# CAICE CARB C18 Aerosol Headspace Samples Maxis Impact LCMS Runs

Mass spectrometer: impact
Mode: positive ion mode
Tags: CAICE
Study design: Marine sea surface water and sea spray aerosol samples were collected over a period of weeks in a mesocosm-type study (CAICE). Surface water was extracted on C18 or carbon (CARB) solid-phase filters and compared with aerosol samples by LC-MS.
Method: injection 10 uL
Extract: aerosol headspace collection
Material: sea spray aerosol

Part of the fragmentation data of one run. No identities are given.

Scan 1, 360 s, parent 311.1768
MZ: [97.094, 111.041, 115.967, 127.077, 127.988, 135.111, 145.965, 149.023, 150.027, 153.053, 161.069, 163.115, 164.122, 175.081, 177.097, 191.976, 193.951, 200.069, 203.936, 209.116, 211.123, 212.945, 219.112, 228.013, 237.109, 248.106, 249.140, 259.094]
RelativeIntensity: [95, 95, 95, 103, 92, 94, 90, 999, 137, 135, 97, 95, 90, 198, 92, 112, 127, 95, 94, 881, 125, 92, 88, 112, 258, 95, 95, 105]

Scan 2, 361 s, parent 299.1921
MZ: [53.039, 107.906, 117.065, 121.101, 128.073, 129.065, 130.076, 131.083, 145.101, 146.103, 147.111, 148.115, 155.088, 157.097, 159.119, 169.105, 169.124, 171.118, 183.121, 185.130, 197.134, 198.995, 211.152, 233.940, 238.169, 253.191, 284.182, 285.184]
RelativeIntensity: [27, 28, 44, 40, 30, 52, 90, 107, 999, 102, 30, 29, 53, 42, 61, 80, 27, 38, 42, 73, 106, 38, 42, 28, 70, 31, 101, 50]

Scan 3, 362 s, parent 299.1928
MZ: [105.068, 117.068, 121.100, 129.070, 130.075, 131.085, 143.084, 145.101, 146.104, 147.113, 155.086, 156.095, 157.103, 159.118, 167.077, 169.100, 170.106, 171.115, 174.897, 183.117, 185.134, 197.134, 198.132, 208.984, 211.151, 223.153, 238.166, 284.178]
RelativeIntensity: [73, 76, 51, 61, 109, 120, 95, 999, 225, 117, 38, 42, 51, 77, 41, 89, 57, 59, 33, 36, 43, 188, 35, 60, 83, 33, 51, 107]

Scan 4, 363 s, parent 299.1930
MZ: [109.057, 119.089, 129.072, 130.077, 131.086, 145.099, 146.103, 150.022, 157.100, 158.110, 169.102, 171.113, 174.896, 180.094, 185.140, 193.121, 195.118, 197.132, 198.995, 199.139, 200.997, 208.988, 216.956, 239.154, 260.918, 282.158, 284.166, 285.176]
RelativeIntensity: [105, 135, 236, 152, 129, 999, 116, 90, 126, 97, 162, 176, 100, 107, 154, 97, 110, 135, 121, 90, 90, 93, 93, 98, 95, 136, 102, 100]

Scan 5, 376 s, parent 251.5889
MZ: [97.066, 107.081, 109.107, 113.053, 118.921, 119.083, 121.086, 127.074, 130.959, 135.117, 136.930, 141.090, 142.094, 147.117, 149.020, 149.127, 153.089, 167.919, 169.122, 178.913, 185.930, 194.951, 197.148, 205.056, 227.926, 230.973, 236.983, 248.980]
RelativeIntensity: [75, 133, 77, 133, 145, 75, 85, 133, 74, 136, 288, 999, 175, 173, 79, 77, 132, 98, 77, 78, 167, 95, 75, 84, 82, 115, 153, 108]

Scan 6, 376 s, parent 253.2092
MZ: [100.057, 105.064, 111.079, 113.058, 119.083, 124.086, 127.075, 129.088, 130.960, 132.958, 135.117, 141.091, 142.095, 142.955, 147.114, 149.090, 150.970, 153.089, 153.127, 154.942, 157.117, 167.107, 169.129, 170.123, 173.095, 191.970, 197.153, 209.190]
RelativeIntensity: [51, 70, 43, 137, 99, 61, 116, 84, 47, 120, 77, 999, 122, 55, 52, 43, 55, 80, 126, 56, 59, 51, 83, 42, 43, 73, 146, 59]

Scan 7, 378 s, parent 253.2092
MZ: [97.060, 97.076, 97.995, 99.041, 113.055, 114.948, 127.075, 127.959, 135.117, 135.142, 139.010, 140.956, 141.092, 142.094, 142.956, 150.968, 151.110, 153.093, 153.123, 154.122, 154.945, 167.099, 169.120, 173.960, 180.039, 181.113, 193.187, 201.173]
RelativeIntensity: [93, 110, 95, 88, 97, 87, 233, 108, 130, 90, 85, 93, 999, 175, 140, 130, 90, 92, 151, 95, 87, 98, 137, 107, 97, 90, 93, 92]

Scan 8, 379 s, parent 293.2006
MZ: [98.962, 121.102, 129.994, 133.100, 136.122, 137.060, 139.041, 157.049, 158.050, 159.080, 162.136, 167.917, 169.920, 189.135, 191.965, 195.008, 202.088, 204.029, 205.088, 209.931, 221.112, 227.935, 228.949, 248.110, 265.143, 283.151, 289.176, 291.159]
RelativeIntensity: [197, 213, 178, 190, 178, 178, 190, 197, 213, 194, 174, 209, 190, 197, 209, 197, 213, 170, 182, 174, 170, 186, 209, 306, 178, 213, 194, 999]

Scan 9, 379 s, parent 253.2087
MZ: [55.080, 93.066, 105.069, 107.085, 111.078, 113.061, 115.131, 125.109, 126.139, 127.074, 130.087, 132.956, 135.115, 141.091, 142.087, 142.955, 148.968, 149.037, 150.124, 153.089, 153.129, 167.110, 167.139, 167.916, 169.121, 173.954, 191.966, 235.112]
RelativeIntensity: [75, 77, 78, 120, 136, 121, 84, 75, 92, 250, 78, 140, 149, 999, 97, 181, 77, 78, 75, 117, 136, 119, 185, 107, 124, 140, 114, 84]

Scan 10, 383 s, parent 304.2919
MZ: [66.008, 91.052, 92.058, 100.024, 133.075, 149.057, 167.029, 172.974, 173.071, 176.109, 176.994, 177.881, 178.093, 183.912, 201.044, 202.001, 203.085, 212.238, 213.249, 231.213, 240.975, 241.031, 261.223, 263.120, 267.184, 277.113, 281.130, 295.110]
RelativeIntensity: [165, 378, 171, 154, 129, 143, 157, 120, 115, 168, 120, 115, 120, 112, 154, 118, 115, 999, 123, 145, 137, 160, 165, 157, 115, 140, 118, 151]

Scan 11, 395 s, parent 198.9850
MZ: [58.021, 98.974, 99.978, 109.070, 112.083, 113.963, 116.965, 116.985, 118.967, 120.951, 126.967, 134.979, 134.995, 136.913, 143.013, 143.058, 146.947, 152.971, 154.906, 155.054, 157.967, 158.977, 162.002, 172.953, 175.985, 177.982, 185.120, 197.079]
RelativeIntensity: [116, 999, 78, 139, 87, 89, 87, 115, 85, 68, 94, 54, 74, 90, 81, 55, 61, 87, 57, 87, 52, 83, 65, 72, 65, 70, 78, 72]

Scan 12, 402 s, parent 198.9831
MZ: [57.044, 63.037, 75.994, 97.987, 98.974, 99.960, 100.980, 105.000, 110.947, 114.952, 115.982, 116.965, 118.941, 120.927, 126.969, 134.957, 136.955, 148.991, 151.984, 152.966, 153.976, 156.902, 157.980, 158.974, 170.080, 175.052, 176.978, 189.025]
RelativeIntensity: [142, 86, 49, 93, 999, 110, 105, 108, 103, 93, 98, 98, 86, 83, 252, 108, 184, 157, 59, 132, 93, 105, 98, 142, 113, 113, 88, 132]

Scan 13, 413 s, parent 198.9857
MZ: [98.957, 98.974, 99.990, 103.053, 113.982, 116.973, 118.968, 119.971, 122.950, 123.011, 125.960, 126.965, 130.087, 134.960, 141.971, 155.074, 156.972, 157.974, 158.991, 159.061, 159.968, 169.073, 170.109, 172.091, 172.961, 176.972, 181.989, 182.094]
RelativeIntensity: [235, 999, 118, 133, 107, 154, 118, 84, 52, 94, 112, 99, 144, 212, 78, 154, 112, 214, 89, 146, 89, 78, 89, 131, 52, 94, 81, 146]

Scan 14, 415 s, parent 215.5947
MZ: [89.946, 90.943, 90.962, 98.976, 114.945, 116.922, 117.075, 128.015, 131.949, 132.958, 132.983, 133.973, 134.043, 134.944, 142.954, 143.951, 149.964, 150.970, 153.062, 155.976, 158.939, 166.082, 171.071, 172.081, 173.967, 188.108, 197.054, 197.090]
RelativeIntensity: [149, 115, 113, 128, 259, 131, 125, 136, 323, 999, 195, 131, 143, 128, 476, 123, 228, 433, 118, 138, 110, 123, 141, 123, 113, 113, 125, 238]

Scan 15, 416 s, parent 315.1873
MZ: [117.069, 129.069, 131.085, 133.099, 145.065, 147.081, 157.066, 159.078, 159.115, 171.080, 171.115, 172.084, 173.096, 181.099, 185.093, 185.132, 187.113, 188.115, 197.138, 199.112, 200.117, 209.134, 213.129, 214.130, 226.136, 227.145, 227.176, 269.191]
RelativeIntensity: [62, 46, 84, 26, 119, 118, 97, 24, 40, 135, 40, 21, 39, 21, 25, 23, 999, 144, 21, 156, 26, 98, 213, 27, 26, 70, 25, 45]

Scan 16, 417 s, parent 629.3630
MZ: [187.113, 188.116, 199.109, 227.142, 269.188, 315.196, 316.199, 317.201]
RelativeIntensity: [207, 60, 20, 21, 62, 999, 221, 32]

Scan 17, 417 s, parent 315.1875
MZ: [105.068, 117.070, 129.069, 131.085, 133.101, 143.085, 145.065, 145.102, 147.080, 147.116, 157.064, 159.117, 171.081, 171.115, 172.084, 173.095, 175.112, 187.112, 188.116, 199.112, 200.117, 209.135, 213.128, 214.131, 227.143, 251.183, 269.195, 273.152]
RelativeIntensity: [22, 47, 43, 69, 24, 31, 99, 27, 79, 29, 112, 46, 191, 29, 31, 59, 32, 999, 147, 220, 28, 97, 161, 23, 96, 43, 28, 28]

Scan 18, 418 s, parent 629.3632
MZ: [97.985, 187.114, 197.129, 199.106, 227.147, 255.139, 264.965, 269.186, 290.950, 315.197, 316.002, 316.198, 317.217, 323.151, 332.084, 338.178, 340.240, 359.146, 382.259, 382.940, 398.926, 415.879, 441.164, 442.046, 497.749, 586.071, 589.108, 611.254]
RelativeIntensity: [68, 373, 72, 145, 84, 69, 80, 69, 69, 999, 68, 288, 122, 92, 68, 72, 74, 122, 77, 76, 77, 74, 108, 105, 82, 82, 76, 68]

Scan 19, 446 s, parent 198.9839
MZ: [81.985, 98.974, 115.963, 116.946, 116.972, 118.891, 125.014, 126.966, 131.087, 134.958, 136.952, 139.959, 142.035, 144.948, 146.947, 147.012, 147.051, 149.035, 150.061, 155.984, 157.064, 157.978, 170.073, 175.988, 176.019, 177.005, 183.102, 184.101]
RelativeIntensity: [55, 999, 108, 104, 93, 60, 84, 112, 90, 88, 97, 62, 75, 68, 66, 108, 108, 82, 88, 117, 126, 176, 112, 82, 121, 128, 95, 201]

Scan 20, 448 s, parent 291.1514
MZ: [98.968, 114.024, 129.010, 133.928, 136.945, 142.942, 145.018, 149.095, 161.100, 173.988, 178.920, 186.940, 191.095, 191.115, 192.114, 201.913, 208.091, 209.108, 210.846, 216.113, 220.096, 227.935, 234.086, 237.129, 248.107, 257.129, 266.090, 287.056]
RelativeIntensity: [252, 257, 227, 232, 263, 211, 227, 273, 268, 309, 237, 268, 263, 293, 216, 263, 257, 278, 314, 283, 221, 221, 227, 299, 999, 288, 232, 268]

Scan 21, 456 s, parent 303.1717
MZ: [104.976, 105.068, 107.085, 121.012, 122.013, 135.835, 137.006, 138.984, 150.900, 153.003, 155.025, 157.004, 160.995, 179.114, 189.105, 195.956, 200.903, 200.991, 203.094, 204.132, 212.240, 217.158, 219.090, 221.107, 238.113, 240.984, 248.102, 285.170]
RelativeIntensity: [233, 136, 154, 999, 141, 165, 573, 120, 128, 384, 128, 128, 170, 136, 115, 128, 125, 222, 228, 125, 343, 120, 246, 123, 118, 136, 136, 141]

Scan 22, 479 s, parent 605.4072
MZ: [133.107, 186.992, 231.216, 254.153, 267.265, 280.934, 304.764, 304.968, 320.935, 327.333, 332.991, 340.971, 343.130, 347.879, 362.211, 385.985, 386.087, 391.018, 429.279, 452.374, 481.487, 511.873, 544.839, 549.341, 558.289, 562.262, 564.986, 585.397]
RelativeIntensity: [660, 660, 660, 596, 612, 645, 790, 645, 564, 693, 645, 757, 548, 983, 677, 757, 645, 918, 596, 709, 628, 677, 725, 628, 580, 677, 999, 693]

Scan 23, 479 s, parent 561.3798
MZ: [98.976, 105.989, 128.951, 171.021, 182.881, 262.978, 282.287, 289.098, 297.051, 300.836, 302.951, 320.953, 338.976, 343.126, 344.154, 357.191, 414.364, 419.431, 436.881, 455.038, 465.002, 465.791, 474.964, 501.778, 517.820, 518.254, 559.361, 559.522]
RelativeIntensity: [637, 500, 474, 512, 549, 487, 500, 474, 437, 474, 474, 500, 512, 412, 450, 512, 425, 474, 487, 487, 487, 524, 474, 624, 524, 487, 562, 999]

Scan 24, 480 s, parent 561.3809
MZ: [93.038, 104.986, 156.912, 233.010, 238.024, 243.923, 280.910, 280.960, 282.292, 299.300, 309.335, 317.258, 343.135, 344.162, 345.144, 346.249, 348.945, 416.918, 420.968, 426.852, 433.161, 463.446, 475.719, 488.754, 503.003, 523.915, 559.140, 559.536]
RelativeIntensity: [436, 533, 446, 475, 388, 398, 378, 591, 999, 504, 533, 475, 873, 369, 446, 369, 378, 407, 436, 630, 494, 388, 398, 388, 388, 446, 407, 843]

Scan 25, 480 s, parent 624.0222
MZ: [268.999, 309.956, 333.962, 351.973, 393.970, 415.978, 455.994, 475.994, 477.988, 540.011, 541.010, 558.023, 602.007, 622.030, 624.031]
RelativeIntensity: [22, 23, 21, 24, 24, 23, 43, 38, 90, 133, 24, 49, 20, 999, 46]

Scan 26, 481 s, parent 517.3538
MZ: [104.991, 128.951, 186.998, 195.099, 218.941, 234.944, 239.022, 243.867, 246.914, 247.126, 253.117, 262.980, 268.999, 299.169, 306.961, 310.964, 320.960, 347.138, 357.969, 361.186, 381.280, 427.328, 457.281, 475.358, 476.235, 497.111, 497.430, 501.385]
RelativeIntensity: [696, 252, 688, 422, 326, 296, 326, 274, 341, 237, 252, 999, 444, 266, 296, 318, 281, 370, 348, 304, 296, 311, 274, 259, 244, 266, 355, 252]

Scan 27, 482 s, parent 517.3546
MZ: [104.988, 133.073, 186.995, 187.999, 193.036, 246.011, 261.143, 265.992, 276.852, 281.214, 305.903, 311.125, 326.254, 329.242, 357.157, 359.001, 361.231, 380.042, 390.829, 440.112, 451.123, 455.127, 474.981, 475.012, 500.282, 512.070, 515.117, 515.239]
RelativeIntensity: [292, 323, 999, 315, 315, 315, 315, 300, 315, 369, 284, 284, 292, 384, 684, 377, 392, 330, 315, 399, 300, 284, 315, 423, 284, 538, 361, 292]

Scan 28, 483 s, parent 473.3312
MZ: [109.099, 128.101, 144.936, 155.000, 170.117, 182.892, 186.891, 223.124, 268.896, 280.091, 285.744, 287.916, 290.808, 296.204, 301.219, 346.856, 367.067, 402.947, 408.181, 410.797, 421.155, 428.307, 431.370, 436.141, 444.994, 445.796, 458.315, 471.356]
RelativeIntensity: [901, 959, 901, 626, 764, 724, 901, 685, 626, 607, 822, 920, 666, 920, 999, 881, 744, 646, 744, 764, 979, 705, 646, 705, 979, 646, 724, 705]

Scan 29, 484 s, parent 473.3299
MZ: [140.963, 171.102, 186.996, 193.083, 207.054, 221.133, 223.187, 231.955, 232.922, 244.924, 273.156, 277.024, 284.786, 301.140, 311.258, 331.139, 332.157, 343.141, 349.122, 352.072, 386.708, 391.324, 392.135, 394.897, 395.170, 417.365, 421.152, 422.062]
RelativeIntensity: [886, 980, 716, 791, 773, 735, 829, 754, 942, 754, 754, 811, 773, 999, 791, 867, 848, 811, 886, 735, 754, 961, 848, 886, 999, 904, 773, 980]

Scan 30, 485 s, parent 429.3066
MZ: [104.994, 108.977, 136.927, 171.990, 175.042, 178.907, 184.995, 186.998, 196.120, 211.089, 262.980, 263.989, 265.046, 266.976, 267.906, 286.925, 288.943, 289.081, 298.207, 307.903, 341.129, 344.952, 345.236, 371.021, 371.167, 410.330, 425.809, 427.361]
RelativeIntensity: [310, 310, 303, 281, 352, 281, 310, 521, 281, 246, 999, 401, 338, 310, 274, 260, 267, 239, 246, 310, 232, 373, 288, 253, 267, 246, 288, 281]

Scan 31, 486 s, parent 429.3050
MZ: [104.999, 139.032, 180.985, 184.887, 187.002, 196.999, 221.142, 259.229, 262.980, 264.959, 265.967, 267.262, 269.004, 281.084, 284.985, 309.189, 319.985, 321.120, 343.137, 344.132, 344.970, 345.222, 351.144, 356.267, 383.855, 404.382, 405.186, 426.827]
RelativeIntensity: [593, 428, 395, 439, 384, 636, 472, 384, 999, 384, 417, 406, 483, 483, 450, 439, 636, 406, 417, 461, 461, 516, 439, 439, 549, 538, 549, 812]

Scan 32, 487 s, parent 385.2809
MZ: [76.022, 98.976, 145.041, 168.999, 175.964, 196.881, 222.965, 223.973, 225.044, 225.119, 232.109, 243.178, 249.998, 261.050, 276.866, 276.892, 293.000, 301.868, 304.968, 343.137, 344.136, 353.944, 357.154, 359.092, 361.092, 369.124, 370.119, 383.329]
RelativeIntensity: [414, 250, 285, 271, 414, 407, 877, 342, 264, 300, 221, 392, 200, 250, 321, 328, 250, 292, 243, 999, 271, 292, 214, 214, 221, 271, 350, 200]

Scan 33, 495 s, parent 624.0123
MZ: [119.065, 125.990, 129.994, 171.180, 245.934, 247.921, 269.930, 290.927, 293.991, 304.954, 328.042, 330.005, 331.955, 332.962, 354.949, 393.971, 415.972, 475.996, 477.996, 497.040, 532.030, 540.002, 540.066, 541.003, 558.025, 605.574, 622.029, 624.020]
RelativeIntensity: [27, 38, 26, 29, 37, 28, 45, 29, 25, 26, 31, 30, 45, 30, 27, 55, 35, 33, 83, 29, 25, 122, 25, 40, 52, 25, 999, 68]

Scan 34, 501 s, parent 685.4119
MZ: [104.992, 133.087, 186.993, 253.979, 255.238, 269.013, 278.838, 283.131, 287.980, 307.139, 337.013, 392.167, 395.063, 426.798, 439.153, 456.770, 459.315, 467.840, 471.896, 483.383, 496.260, 497.248, 519.821, 553.343, 577.194, 581.703, 627.875, 647.661]
RelativeIntensity: [524, 536, 999, 621, 524, 695, 548, 646, 597, 719, 524, 536, 646, 512, 524, 658, 658, 646, 536, 548, 634, 500, 573, 878, 500, 548, 573, 597]

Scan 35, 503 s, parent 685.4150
MZ: [148.977, 177.079, 184.890, 186.995, 189.984, 267.168, 269.001, 324.088, 339.221, 344.991, 357.191, 358.161, 371.167, 409.050, 440.154, 454.131, 526.157, 552.341, 555.089, 582.092, 590.344, 601.119, 609.390, 622.996, 663.921, 669.888, 676.865, 683.441]
RelativeIntensity: [789, 824, 684, 789, 771, 701, 841, 718, 824, 789, 999, 824, 771, 684, 666, 701, 894, 718, 684, 718, 736, 824, 789, 876, 789, 859, 754, 807]

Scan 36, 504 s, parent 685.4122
MZ: [189.045, 261.137, 291.888, 304.976, 319.043, 325.992, 337.170, 358.692, 378.919, 418.223, 441.026, 454.174, 454.793, 466.843, 486.177, 486.940, 494.521, 522.755, 543.114, 570.335, 591.776, 610.419, 626.541, 640.807, 643.493, 673.017, 677.849, 683.840]
RelativeIntensity: [792, 826, 603, 826, 723, 792, 792, 947, 671, 999, 809, 758, 603, 723, 930, 896, 861, 878, 861, 620, 947, 758, 706, 741, 809, 654, 654, 671]

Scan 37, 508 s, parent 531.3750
MZ: [104.986, 115.971, 186.994, 262.983, 278.924, 289.341, 302.978, 313.895, 316.737, 326.937, 332.914, 356.875, 366.926, 367.910, 368.841, 371.157, 390.829, 392.923, 414.894, 419.753, 431.308, 449.114, 469.002, 469.243, 481.531, 494.321, 529.180, 529.235]
RelativeIntensity: [803, 732, 785, 928, 571, 607, 678, 625, 839, 964, 678, 571, 500, 714, 625, 714, 482, 732, 607, 821, 749, 678, 535, 625, 999, 732, 642, 696]

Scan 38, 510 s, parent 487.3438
MZ: [128.951, 141.124, 162.940, 184.886, 199.089, 211.881, 218.947, 228.984, 254.940, 262.904, 262.978, 263.979, 286.941, 322.040, 351.184, 352.019, 356.015, 369.124, 387.166, 403.147, 423.161, 428.019, 465.061, 467.032, 468.065, 468.227, 485.177, 485.312]
RelativeIntensity: [677, 677, 789, 628, 773, 661, 677, 757, 645, 693, 661, 757, 967, 773, 612, 645, 999, 628, 628, 661, 773, 661, 661, 628, 661, 612, 999, 612]

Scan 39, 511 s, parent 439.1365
MZ: [109.003, 116.070, 127.991, 175.031, 177.113, 197.049, 219.141, 274.973, 291.073, 292.962, 309.146, 313.149, 316.957, 323.076, 323.233, 333.100, 336.856, 352.676, 355.903, 357.067, 357.147, 357.263, 358.162, 359.133, 359.176, 375.165, 376.172, 437.326]
RelativeIntensity: [101, 89, 72, 55, 93, 70, 55, 57, 59, 87, 78, 106, 84, 93, 59, 65, 68, 84, 89, 59, 999, 80, 180, 63, 59, 99, 78, 87]

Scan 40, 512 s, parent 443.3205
MZ: [104.988, 128.958, 180.944, 184.887, 189.064, 199.002, 212.924, 256.973, 262.082, 274.027, 294.260, 298.953, 304.982, 316.922, 336.932, 342.113, 347.115, 352.678, 355.101, 358.160, 359.148, 359.834, 370.137, 387.244, 396.839, 430.800, 432.676]
RelativeIntensity: [745, 647, 823, 549, 980, 549, 411, 784, 627, 549, 725, 784, 764, 999, 725, 627, 588, 941, 549, 784, 705, 470, 411, 647, 568, 725, 490]

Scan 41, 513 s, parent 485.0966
MZ: [92.050, 101.018, 177.115, 206.986, 224.117, 227.044, 240.929, 241.105, 246.957, 250.939, 256.960, 266.998, 278.881, 282.830, 300.064, 301.074, 318.847, 322.915, 323.158, 366.351, 387.146, 403.276, 404.114, 404.289, 412.156, 417.048, 482.425, 483.457]
RelativeIntensity: [874, 892, 803, 642, 749, 571, 767, 714, 714, 714, 642, 928, 589, 857, 749, 839, 874, 892, 624, 714, 553, 749, 571, 642, 589, 999, 714, 749]

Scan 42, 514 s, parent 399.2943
MZ: [117.961, 138.942, 147.942, 161.097, 173.071, 232.922, 254.860, 254.930, 267.219, 290.994, 295.148, 307.969, 310.112, 311.283, 315.154, 324.045, 332.878, 341.312, 357.152, 358.153, 359.158, 361.114, 363.134, 369.001, 373.972, 376.160, 388.266, 397.192]
RelativeIntensity: [576, 179, 185, 139, 218, 172, 139, 304, 232, 298, 185, 218, 271, 185, 198, 225, 331, 185, 999, 218, 529, 271, 265, 351, 304, 245, 225, 238]

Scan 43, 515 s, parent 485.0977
MZ: [173.021, 183.958, 223.067, 224.073, 225.056, 226.053, 227.046, 231.976, 241.058, 246.217, 262.997, 267.002, 269.996, 276.918, 282.275, 300.105, 323.161, 346.826, 356.147, 365.138, 383.151, 397.164, 424.877, 436.166, 459.158, 471.957, 482.303, 483.374]
RelativeIntensity: [644, 596, 822, 741, 661, 612, 677, 709, 886, 886, 612, 661, 935, 596, 805, 693, 644, 999, 725, 709, 709, 902, 612, 902, 612, 773, 870, 612]

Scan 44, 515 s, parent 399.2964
MZ: [128.962, 129.983, 133.105, 145.025, 156.989, 186.989, 197.113, 210.003, 227.929, 238.116, 256.071, 260.880, 267.297, 267.942, 269.154, 274.103, 280.177, 303.795, 315.112, 319.198, 327.937, 336.297, 351.948, 357.147, 358.151, 359.144, 360.139, 397.255]
RelativeIntensity: [206, 217, 329, 188, 206, 200, 317, 241, 182, 264, 259, 135, 170, 129, 118, 288, 135, 217, 176, 135, 241, 182, 241, 999, 141, 241, 159, 170]

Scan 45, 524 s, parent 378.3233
MZ: [104.992, 119.876, 119.965, 129.982, 135.078, 149.088, 184.893, 186.997, 212.170, 213.098, 243.076, 249.209, 249.995, 252.997, 256.934, 257.837, 264.887, 277.958, 279.981, 297.037, 340.765, 346.204, 376.268]
RelativeIntensity: [864, 407, 729, 745, 542, 711, 762, 711, 525, 999, 779, 745, 525, 542, 457, 407, 491, 559, 745, 525, 847, 813, 694]

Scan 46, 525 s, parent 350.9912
MZ: [104.989, 105.991, 159.998, 169.969, 179.087, 184.887, 184.909, 185.883, 186.887, 186.995, 191.065, 195.967, 202.983, 259.084, 267.102, 268.993, 271.098, 272.925, 273.132, 293.190, 293.919, 311.177, 325.916, 349.193]
RelativeIntensity: [999, 72, 79, 112, 92, 128, 74, 101, 90, 539, 63, 76, 88, 99, 90, 108, 79, 49, 79, 61, 56, 103, 45, 108]

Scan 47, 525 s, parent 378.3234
MZ: [104.990, 105.965, 132.867, 135.006, 157.019, 165.059, 184.882, 186.883, 217.030, 217.103, 219.176, 220.920, 234.893, 237.984, 248.099, 253.086, 267.158, 268.994, 269.131, 293.865, 293.988, 303.993, 355.926, 360.166, 361.946, 363.230, 364.173, 374.134]
RelativeIntensity: [809, 936, 507, 999, 428, 650, 793, 523, 571, 444, 682, 507, 825, 571, 476, 539, 603, 507, 619, 619, 682, 634, 666, 587, 523, 666, 634, 396]

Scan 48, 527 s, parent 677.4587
MZ: [170.837, 184.879, 186.994, 228.987, 244.965, 266.896, 266.984, 269.000, 299.008, 348.898, 369.124, 378.343, 401.213, 430.776, 430.910, 431.408, 439.066, 439.191, 495.261, 496.271, 516.902, 552.339, 597.119, 607.385, 607.494, 661.981, 663.448, 664.472]
RelativeIntensity: [266, 237, 254, 462, 254, 254, 294, 999, 254, 341, 237, 398, 277, 300, 271, 358, 393, 277, 410, 266, 266, 248, 306, 248, 329, 260, 525, 531]

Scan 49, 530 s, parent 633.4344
MZ: [44.994, 118.967, 162.914, 186.997, 191.137, 228.977, 233.113, 256.902, 264.929, 278.967, 280.957, 301.215, 304.964, 305.006, 344.999, 346.919, 353.027, 385.282, 395.355, 400.245, 448.862, 512.818, 567.143, 593.164, 596.812, 613.429, 631.403, 631.467]
RelativeIntensity: [471, 528, 471, 999, 459, 643, 701, 540, 459, 436, 620, 586, 540, 448, 413, 505, 505, 494, 540, 402, 574, 448, 448, 436, 620, 436, 724, 505]

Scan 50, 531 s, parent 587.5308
MZ: [104.991, 128.951, 172.982, 175.033, 177.115, 184.892, 213.121, 224.120, 231.017, 262.979, 268.997, 307.059, 322.122, 344.978, 350.182, 364.967, 367.872, 395.011, 412.972, 423.247, 423.685, 441.231, 465.327, 466.997, 467.818, 558.030, 578.537, 585.524]
RelativeIntensity: [646, 705, 823, 720, 558, 999, 749, 749, 573, 617, 837, 602, 602, 602, 793, 617, 573, 720, 573, 602, 837, 720, 646, 632, 764, 778, 705, 881]

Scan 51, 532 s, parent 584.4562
MZ: [133.082, 135.108, 151.889, 152.065, 175.049, 184.887, 186.997, 221.141, 253.982, 257.014, 282.289, 299.303, 304.979, 315.200, 316.900, 331.939, 338.906, 347.201, 348.892, 371.232, 371.899, 396.891, 443.301, 460.795, 469.812, 477.246, 501.292, 582.442]
RelativeIntensity: [524, 637, 512, 512, 500, 662, 999, 487, 575, 674, 562, 524, 524, 512, 612, 737, 587, 687, 549, 500, 524, 737, 500, 562, 549, 549, 524, 500]
